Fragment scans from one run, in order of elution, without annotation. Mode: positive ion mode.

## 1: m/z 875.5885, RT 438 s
241.085 2
259.100 7
277.110 8
287.093 5
295.123 2
305.106 11
306.104 2
323.115 19
324.119 3
362.163 3
591.318 2
643.417 4
644.424 2
700.480 3
701.481 2
703.443 5
704.448 2
755.549 4
756.548 2
763.464 2
812.609 5
813.609 2
815.570 7
816.576 4
871.611 3
872.626 28
873.630 18
875.593 100

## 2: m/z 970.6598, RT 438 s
298.177 1
308.172 2
326.179 4
336.159 2
344.188 2
354.173 3
355.175 2
356.187 1
372.184 6
373.187 2
382.164 2
390.192 1
400.178 9
401.186 1
418.190 11
419.190 2
626.368 1
738.497 3
739.500 2
798.517 4
799.522 2
850.629 2
851.617 2
858.546 2
910.646 10
911.645 7
912.653 2
970.668 100

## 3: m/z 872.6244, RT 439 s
231.099 3
241.086 3
259.098 13
277.109 10
287.094 7
288.162 3
295.117 3
305.104 18
316.156 5
323.116 25
362.160 8
379.179 3
588.346 3
643.421 6
700.480 8
701.485 4
703.444 8
704.452 3
755.545 7
760.504 5
761.510 3
810.591 4
812.602 15
813.610 7
815.570 14
816.577 4
870.609 19
872.628 100

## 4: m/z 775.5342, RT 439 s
221.083 9
249.079 18
265.068 5
267.089 14
551.286 6
603.389 5
605.394 6
663.411 14
664.413 6
772.567 6
773.560 7
775.538 100

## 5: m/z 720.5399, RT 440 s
260.130 3
278.138 17
324.152 11
390.265 3
436.271 7
452.299 6
454.281 9
496.296 28
497.296 6
502.391 5
608.417 21
609.425 14
610.426 4
720.546 100

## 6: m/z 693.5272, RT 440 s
353.232 3
411.273 12
412.280 3
577.373 5
578.378 4
651.480 2
689.501 7
690.504 21
691.125 3
691.503 12
693.531 100

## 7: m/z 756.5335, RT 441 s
689.501 7
756.536 100

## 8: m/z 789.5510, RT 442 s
235.097 3
279.086 6
280.096 2
297.097 2
393.156 2
436.270 2
453.174 1
465.249 1
505.280 5
548.393 4
549.393 2
562.342 4
563.340 1
565.300 8
566.322 2
617.403 5
618.405 2
674.464 7
675.468 5
677.423 12
678.444 7
679.445 3
729.525 4
730.533 5
785.575 2
786.588 35
787.591 21
789.554 100

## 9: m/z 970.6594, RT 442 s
308.166 5
310.179 2
326.178 7
336.162 3
344.183 3
354.171 6
355.171 1
372.182 7
373.179 2
377.171 2
382.166 2
400.177 8
418.189 8
419.189 3
686.387 1
738.488 2
798.510 5
799.524 2
850.624 2
851.627 2
858.536 2
859.547 1
910.646 10
911.646 8
912.666 3
967.644 2
968.646 1
970.664 100

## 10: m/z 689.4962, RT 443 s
353.121 4
465.248 8
466.251 2
577.371 16
578.376 7
579.381 2
686.432 2
687.483 3
689.499 100

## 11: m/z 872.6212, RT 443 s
221.084 6
245.078 8
259.099 19
277.111 15
287.102 13
295.116 5
305.104 20
323.114 37
324.123 5
334.169 7
344.150 9
362.162 9
643.412 6
698.466 6
700.471 11
703.445 9
704.457 6
760.504 7
761.496 8
810.589 8
812.601 17
813.596 10
815.565 12
816.586 9
868.657 9
869.642 7
870.610 33
872.623 100

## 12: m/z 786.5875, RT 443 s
207.097 6
233.082 5
235.094 5
251.093 6
261.076 6
279.086 35
297.099 17
305.176 4
353.160 5
393.155 4
450.213 3
505.280 21
506.281 4
561.338 3
562.335 13
565.300 12
617.404 37
618.409 9
672.446 4
673.462 5
674.460 25
675.462 8
677.426 30
678.432 6
729.530 41
730.535 11
784.571 22
786.588 100

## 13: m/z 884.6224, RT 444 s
256.173 1
284.166 2
300.162 4
302.180 5
303.181 1
310.143 2
317.172 2
328.160 8
329.155 2
346.165 4
356.154 2
374.163 10
375.171 4
392.173 4
445.254 2
600.350 7
601.354 3
660.374 1
712.478 10
713.482 6
772.500 7
773.533 2
824.606 12
825.608 7
826.606 2
827.621 1
880.599 1
884.624 100

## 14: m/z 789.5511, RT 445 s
207.100 2
217.083 1
233.077 2
235.095 2
251.090 2
261.077 2
279.086 12
280.090 2
297.097 4
353.157 1
393.152 1
505.275 6
506.279 2
562.334 1
565.295 2
617.400 11
618.402 5
619.407 1
674.458 3
675.458 2
677.420 6
678.430 3
729.527 12
730.530 6
731.535 1
786.583 12
787.586 7
789.549 100

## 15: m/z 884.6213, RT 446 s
256.167 1
282.149 2
284.163 3
300.161 2
301.159 1
302.177 3
310.145 1
318.166 2
328.154 5
329.158 2
346.164 3
356.148 1
374.160 10
375.161 2
392.172 3
445.253 1
448.234 1
600.353 5
601.355 2
712.473 10
713.479 5
714.482 1
772.492 4
773.495 2
824.599 12
825.602 5
826.595 2
884.622 100

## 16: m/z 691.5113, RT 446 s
353.127 2
465.243 3
467.260 5
468.258 1
577.371 4
578.373 1
579.386 13
580.387 4
581.390 1
689.496 34
691.512 100

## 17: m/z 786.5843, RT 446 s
189.090 6
207.098 9
217.083 4
233.081 6
235.093 8
251.093 8
261.079 8
279.087 41
280.086 4
297.097 21
353.162 4
393.150 5
505.276 24
506.279 4
562.335 9
565.298 7
617.401 45
618.402 10
672.443 5
673.457 5
674.460 20
675.460 7
677.421 23
678.431 6
729.527 45
730.525 10
784.567 23
786.584 100

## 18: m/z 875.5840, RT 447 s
209.075 5
221.076 3
241.087 5
245.079 6
246.086 3
259.097 19
260.100 5
277.110 11
287.090 15
288.096 5
295.119 3
305.105 22
306.102 5
323.113 36
324.116 9
379.176 8
380.175 3
468.294 3
531.298 4
580.421 3
703.433 8
815.560 9
816.585 4
817.592 3
871.614 4
872.620 14
873.625 7
875.583 100

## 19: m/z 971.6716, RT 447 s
354.167 11
372.185 8
377.167 4
400.172 8
418.184 13
419.194 4
798.512 4
799.523 4
910.641 11
911.662 15
912.667 5
913.668 4
937.147 4
967.644 4
971.676 100

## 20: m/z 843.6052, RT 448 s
277.152 6
305.149 25
497.334 7
649.481 8
650.470 5
671.451 7
761.596 7
783.584 37
784.589 12
785.595 5
839.542 6
843.606 100

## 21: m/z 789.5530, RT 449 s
207.099 2
233.079 4
235.093 2
251.090 3
261.076 5
279.087 17
280.092 2
297.097 8
353.159 2
393.154 1
505.276 7
506.278 2
562.338 2
565.298 1
617.401 12
618.403 5
619.402 1
674.458 2
677.424 5
678.432 2
729.527 13
730.529 8
731.535 2
785.559 1
786.040 1
786.582 11
787.586 5
789.549 100

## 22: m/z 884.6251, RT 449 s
254.154 1
272.169 1
282.151 1
284.161 2
300.160 2
302.174 3
328.153 2
330.166 2
346.164 1
374.159 9
375.163 2
392.171 2
400.252 1
501.319 1
600.351 3
601.350 1
629.409 2
712.474 8
713.477 4
714.484 1
772.495 5
773.496 3
824.598 11
825.600 6
826.596 1
881.117 2
881.602 2
884.620 100

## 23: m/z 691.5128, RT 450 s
353.117 3
465.249 8
466.250 3
467.259 4
468.264 2
577.369 15
578.376 4
579.383 11
580.388 5
688.464 1
689.492 58
691.508 100

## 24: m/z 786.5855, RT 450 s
187.072 6
205.084 8
207.099 8
233.077 28
251.090 18
261.075 28
279.086 100
280.091 7
297.098 40
353.159 10
361.233 8
393.149 7
417.296 6
505.274 31
506.270 6
547.285 6
561.337 7
562.336 8
565.298 7
617.399 51
618.401 16
674.458 17
675.463 7
677.421 28
729.524 71
730.527 14
784.566 35
786.580 75

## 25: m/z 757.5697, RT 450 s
306.202 1
320.115 2
376.242 4
388.250 2
403.251 3
404.245 2
427.321 1
431.250 11
432.237 9
433.242 2
488.370 1
489.333 1
515.380 13
516.378 7
533.322 3
543.369 2
544.372 2
561.381 2
645.441 11
646.444 4
689.505 2
690.492 2
691.505 3
757.565 100

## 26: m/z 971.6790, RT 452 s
326.169 5
354.169 11
372.182 10
400.175 7
418.179 13
433.228 6
669.475 6
911.661 15
912.656 10
971.681 100

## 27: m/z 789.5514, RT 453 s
205.084 2
233.081 7
251.094 4
261.077 5
262.083 1
279.088 23
280.092 3
297.098 12
298.101 1
353.161 3
361.238 1
417.299 2
505.280 4
506.279 2
548.392 2
565.299 2
617.404 7
618.408 3
677.426 3
678.445 3
729.529 7
730.532 3
785.559 2
786.053 4
786.573 3
787.044 1
787.586 2
789.552 100

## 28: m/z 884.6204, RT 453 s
256.171 2
284.164 3
300.168 2
302.178 5
310.150 2
328.157 5
329.163 2
330.175 5
346.168 3
374.162 10
392.174 2
600.357 5
601.357 2
629.412 2
643.461 3
644.469 2
660.373 2
712.476 10
713.475 7
772.501 5
773.518 5
774.528 3
824.602 13
825.599 8
826.621 2
880.606 2
881.119 2
884.623 100

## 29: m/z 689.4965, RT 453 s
353.125 3
465.247 11
466.247 3
577.371 19
578.378 6
579.386 10
687.476 5
689.498 100

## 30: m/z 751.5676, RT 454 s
411.280 3
469.319 8
711.384 4
747.523 2
748.529 7
749.512 6
751.571 100

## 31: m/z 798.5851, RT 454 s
444.195 1
462.211 3
500.253 1
556.326 1
557.340 1
574.336 14
575.341 4
576.349 1
630.396 2
686.463 23
687.463 11
688.465 3
689.485 2
795.588 3
796.586 2
798.588 100

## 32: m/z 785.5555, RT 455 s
233.080 10
251.091 11
261.076 7
279.089 40
297.097 21
353.164 5
505.279 9
506.275 4
617.407 14
618.410 4
677.427 8
678.446 4
729.530 14
730.530 3
781.514 4
782.486 4
783.530 6
785.552 100

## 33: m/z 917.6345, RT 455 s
305.106 5
351.113 5
633.364 10
634.353 8
745.492 19
746.489 10
747.501 4
787.484 5
805.498 8
857.618 16
858.615 11
914.650 21
915.128 34
915.644 18
917.636 100

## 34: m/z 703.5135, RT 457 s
349.127 1
367.138 1
423.195 1
461.249 1
479.260 8
480.263 2
591.387 13
592.390 5
593.392 1
703.513 100

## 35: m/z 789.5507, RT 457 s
205.085 3
233.079 4
235.085 2
251.091 4
261.076 5
279.086 35
280.091 5
297.098 11
298.102 2
353.163 4
465.256 1
505.281 4
506.283 2
548.391 4
561.328 2
617.403 6
618.406 2
677.428 4
678.446 4
679.464 2
729.527 9
730.526 4
785.553 15
786.050 20
786.556 21
787.051 7
787.565 5
789.549 100

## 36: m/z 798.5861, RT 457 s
444.195 2
462.211 3
463.209 1
500.257 1
518.283 1
556.321 2
557.325 1
574.334 12
575.340 5
612.389 1
630.407 1
686.460 23
687.463 9
688.469 2
742.523 1
795.574 1
796.574 1
798.587 100

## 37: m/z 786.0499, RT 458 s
233.079 5
279.088 14
297.101 4
353.166 4
505.282 7
617.404 4
677.413 3
678.452 3
703.516 3
729.519 9
786.050 100

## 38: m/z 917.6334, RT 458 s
333.091 4
633.367 9
703.510 19
704.514 10
745.490 25
746.486 11
805.506 9
857.612 13
858.624 11
859.609 5
914.633 13
915.119 13
915.639 14
917.633 100

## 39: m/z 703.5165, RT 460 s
367.134 1
461.247 1
479.259 7
480.262 2
591.383 15
592.387 5
593.390 1
703.510 100

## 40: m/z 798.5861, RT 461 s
444.190 3
462.206 3
556.317 2
557.325 1
574.332 16
575.338 5
612.386 2
630.400 1
686.457 24
687.461 11
688.466 4
795.538 2
798.580 100

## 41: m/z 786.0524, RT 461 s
279.090 4
703.510 6
786.045 100

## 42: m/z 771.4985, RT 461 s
461.242 4
479.257 6
591.385 18
592.388 5
593.385 2
703.508 100
704.508 51
705.518 6

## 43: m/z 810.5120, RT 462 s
479.261 3
591.382 17
592.397 5
703.507 100
704.507 51
705.514 10
706.522 4
807.534 3
808.534 3

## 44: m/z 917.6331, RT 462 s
633.357 9
703.509 26
704.519 8
745.483 22
746.486 12
805.492 5
806.517 5
857.609 21
858.614 10
859.607 5
914.638 18
915.120 13
915.644 18
917.628 100

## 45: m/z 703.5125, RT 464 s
479.261 7
480.266 3
591.389 14
592.393 5
593.379 2
701.523 5
703.510 100

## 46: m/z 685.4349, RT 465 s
685.435 100

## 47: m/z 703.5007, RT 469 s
286.144 22
287.151 15
304.155 28
322.170 48
350.156 16
367.138 16
434.289 35
462.286 20
463.290 13
479.262 49
480.270 14
591.392 100
592.399 35
701.534 45

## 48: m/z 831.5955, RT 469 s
477.206 6
495.223 3
589.340 6
590.345 2
607.356 12
608.354 5
685.449 5
686.437 3
701.463 6
702.462 3
719.472 21
720.476 9
721.482 2
827.578 2
829.630 3
831.599 100

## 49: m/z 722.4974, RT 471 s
439.204 7
495.268 20
496.268 11
551.328 11
607.392 15
608.392 8
663.457 10
664.469 9
685.437 100
686.446 21
719.518 13
720.508 7

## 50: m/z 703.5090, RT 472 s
245.115 2
286.146 7
304.158 11
322.170 13
323.171 4
350.161 9
367.137 3
434.295 9
435.295 3
462.288 9
463.295 3
479.268 6
480.274 3
546.412 3
575.407 2
591.389 19
592.406 5
701.522 5
703.513 100

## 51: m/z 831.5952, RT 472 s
589.336 9
590.340 2
607.346 9
608.357 3
701.464 5
719.478 18
720.472 9
827.581 5
828.078 3
829.616 3
831.601 100

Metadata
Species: Pseudomonas fluorescens
Acquired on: Bruker micrOTOF II
This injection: method: Bruker micrOTOF II LC-MS/MS; setting: wheat rhizosphere
Project: Large Pseudomonas UK Collection
Repository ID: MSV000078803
